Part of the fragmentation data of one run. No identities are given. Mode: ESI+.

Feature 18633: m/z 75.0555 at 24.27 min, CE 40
58.029/999
75.055/584

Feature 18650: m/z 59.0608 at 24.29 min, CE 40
59.050/352
59.061/999

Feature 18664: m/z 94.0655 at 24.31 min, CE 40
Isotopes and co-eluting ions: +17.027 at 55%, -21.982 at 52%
55.567/22
75.504/20
85.669/23
94.065/999

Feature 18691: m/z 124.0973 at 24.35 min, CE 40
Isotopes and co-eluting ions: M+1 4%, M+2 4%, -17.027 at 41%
68.062/740
77.088/673
83.061/999
120.117/680

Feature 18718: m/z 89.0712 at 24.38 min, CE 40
55.074/67
71.069/209
72.045/999
89.072/228

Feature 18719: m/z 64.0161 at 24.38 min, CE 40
54.349/999

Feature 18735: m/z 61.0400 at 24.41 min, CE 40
61.040/999

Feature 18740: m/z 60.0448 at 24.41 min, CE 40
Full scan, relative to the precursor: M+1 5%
50.408/41
60.045/999

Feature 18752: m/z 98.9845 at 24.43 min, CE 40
67.084/18
98.984/999

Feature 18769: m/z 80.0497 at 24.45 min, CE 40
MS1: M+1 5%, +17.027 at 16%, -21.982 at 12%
53.039/22
80.050/999

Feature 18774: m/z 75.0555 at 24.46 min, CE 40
53.097/47
58.029/999
68.706/53
71.323/45
75.056/548

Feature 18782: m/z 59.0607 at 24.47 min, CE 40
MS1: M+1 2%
59.050/292
59.061/999

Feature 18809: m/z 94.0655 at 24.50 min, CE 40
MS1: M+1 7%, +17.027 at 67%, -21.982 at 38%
51.181/21
51.519/20
68.884/21
69.372/21
81.466/21
85.016/20
94.065/999

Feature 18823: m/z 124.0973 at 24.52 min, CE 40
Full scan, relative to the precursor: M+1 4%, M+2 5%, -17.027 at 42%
83.061/999
107.061/612

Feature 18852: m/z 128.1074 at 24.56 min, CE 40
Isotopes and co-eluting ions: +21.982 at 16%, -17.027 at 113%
60.045/263
128.108/999

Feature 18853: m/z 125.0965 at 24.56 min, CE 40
57.052/468
84.080/489
97.077/684
125.097/999

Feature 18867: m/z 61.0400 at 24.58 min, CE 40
61.040/999

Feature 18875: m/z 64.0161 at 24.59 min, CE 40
56.545/999

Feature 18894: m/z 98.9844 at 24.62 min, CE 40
55.018/22
56.050/22
71.049/32
82.029/31
98.984/999

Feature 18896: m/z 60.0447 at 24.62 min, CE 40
60.045/999
60.056/177
60.081/300

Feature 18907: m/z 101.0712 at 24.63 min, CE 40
55.055/656
59.050/420
59.061/999
62.016/316
83.049/415
101.072/360

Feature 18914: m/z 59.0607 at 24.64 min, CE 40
59.049/320
59.061/999

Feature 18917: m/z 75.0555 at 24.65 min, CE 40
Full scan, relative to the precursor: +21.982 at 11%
58.029/999
75.055/614

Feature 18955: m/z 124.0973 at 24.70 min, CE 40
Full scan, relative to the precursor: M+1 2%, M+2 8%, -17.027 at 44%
72.102/491
83.061/999

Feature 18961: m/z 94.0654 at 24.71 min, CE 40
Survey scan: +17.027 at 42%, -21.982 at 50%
69.181/23
91.158/21
94.065/999

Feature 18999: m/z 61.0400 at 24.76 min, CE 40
61.040/999

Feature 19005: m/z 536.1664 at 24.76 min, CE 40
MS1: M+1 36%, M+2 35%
73.047/340
91.057/266
149.045/265
167.056/305
267.001/138
281.051/163
299.063/999
344.978/183
415.036/153
503.111/175

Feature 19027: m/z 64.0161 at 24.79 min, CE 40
57.078/999

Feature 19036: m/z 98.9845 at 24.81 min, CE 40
56.050/19
71.050/21
93.131/19
98.985/999

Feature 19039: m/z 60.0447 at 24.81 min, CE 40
57.708/30
60.045/999

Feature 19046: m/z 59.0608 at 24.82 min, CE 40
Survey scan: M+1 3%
56.036/20
59.061/999

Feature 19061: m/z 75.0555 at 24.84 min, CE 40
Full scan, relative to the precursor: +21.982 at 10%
58.029/999
65.347/54
75.056/485

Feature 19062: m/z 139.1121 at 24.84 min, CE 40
85.873/582
98.096/526
139.112/999

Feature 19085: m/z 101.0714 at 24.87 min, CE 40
55.055/745
59.061/999
101.072/511

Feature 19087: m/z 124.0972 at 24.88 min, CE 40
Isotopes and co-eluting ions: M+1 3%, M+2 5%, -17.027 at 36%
52.634/818
54.311/908
55.445/830
87.550/911
102.979/999
120.419/904

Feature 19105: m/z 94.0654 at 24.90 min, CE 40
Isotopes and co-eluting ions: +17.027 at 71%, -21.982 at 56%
94.065/999

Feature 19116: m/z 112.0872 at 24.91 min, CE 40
95.060/999
112.086/884

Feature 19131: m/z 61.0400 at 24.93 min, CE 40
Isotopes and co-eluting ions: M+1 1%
52.078/9
61.040/999

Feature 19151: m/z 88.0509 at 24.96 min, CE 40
60.045/98
70.065/999

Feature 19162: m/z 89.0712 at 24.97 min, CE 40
71.069/216
72.045/999
72.081/91
89.072/284

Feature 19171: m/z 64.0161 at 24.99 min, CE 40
52.521/837
53.434/926
53.895/892
55.353/915
55.438/855
56.491/994
58.006/999
59.436/807
61.417/850
61.722/896

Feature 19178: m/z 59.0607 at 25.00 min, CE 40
59.049/310
59.061/999

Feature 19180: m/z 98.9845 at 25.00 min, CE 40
56.050/25
58.065/26
94.029/23
98.984/999

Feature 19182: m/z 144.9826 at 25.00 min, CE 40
71.678/237
105.450/225
121.966/999
137.704/229

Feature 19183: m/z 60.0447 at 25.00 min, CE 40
53.230/43
60.045/999

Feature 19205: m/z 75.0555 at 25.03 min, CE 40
58.029/999
68.947/49
73.513/49
75.056/500

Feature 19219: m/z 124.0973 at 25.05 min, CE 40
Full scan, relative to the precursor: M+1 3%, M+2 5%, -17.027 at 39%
83.060/999

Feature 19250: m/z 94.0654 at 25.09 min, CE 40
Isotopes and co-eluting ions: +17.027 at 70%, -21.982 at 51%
51.258/20
94.065/999

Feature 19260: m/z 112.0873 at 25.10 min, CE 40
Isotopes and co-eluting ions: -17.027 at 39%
95.061/999
112.087/859

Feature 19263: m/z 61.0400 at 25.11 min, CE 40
61.040/999

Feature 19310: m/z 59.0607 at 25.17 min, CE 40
51.709/16
59.061/999

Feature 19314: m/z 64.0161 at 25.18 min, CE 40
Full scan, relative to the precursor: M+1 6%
56.826/999

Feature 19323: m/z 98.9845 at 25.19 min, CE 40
71.049/28
75.940/20
98.984/999

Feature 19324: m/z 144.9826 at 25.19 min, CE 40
66.910/339
76.997/347
121.966/999

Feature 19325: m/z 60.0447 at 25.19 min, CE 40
60.045/999
60.056/231
60.081/318

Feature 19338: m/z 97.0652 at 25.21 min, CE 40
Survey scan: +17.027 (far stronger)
69.045/180
69.070/146
70.065/115
79.054/164
97.065/999

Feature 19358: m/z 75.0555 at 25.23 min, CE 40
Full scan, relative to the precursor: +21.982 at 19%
53.050/41
58.029/999
63.437/56
75.056/581

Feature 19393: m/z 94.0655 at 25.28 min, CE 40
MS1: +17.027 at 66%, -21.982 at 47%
51.552/22
69.640/19
77.039/21
89.198/20
94.065/999

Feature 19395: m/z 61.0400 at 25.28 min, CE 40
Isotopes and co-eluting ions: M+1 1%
50.981/9
61.040/999

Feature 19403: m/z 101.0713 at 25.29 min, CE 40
55.055/742
59.061/999
101.072/570

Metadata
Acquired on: Thermo Q Exactive HF-X Orbitrap
This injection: run type: pooled QC; method: positive ion data-dependent MS/MS; material: Blood (serum); chromatography: HILIC; SeQuant ZIC- pHILIC (150 x 2.1mm,5um)
Project: Aromatic Microbial Metabolite Hippuric Acid Potentiates Pro-Inflammatory Responses in Macrophages through TLR-MyD88 Signaling and Lipid Remodeling - Non-targeted metabolomics of C57BL/6 mice infected with Escherichia coli
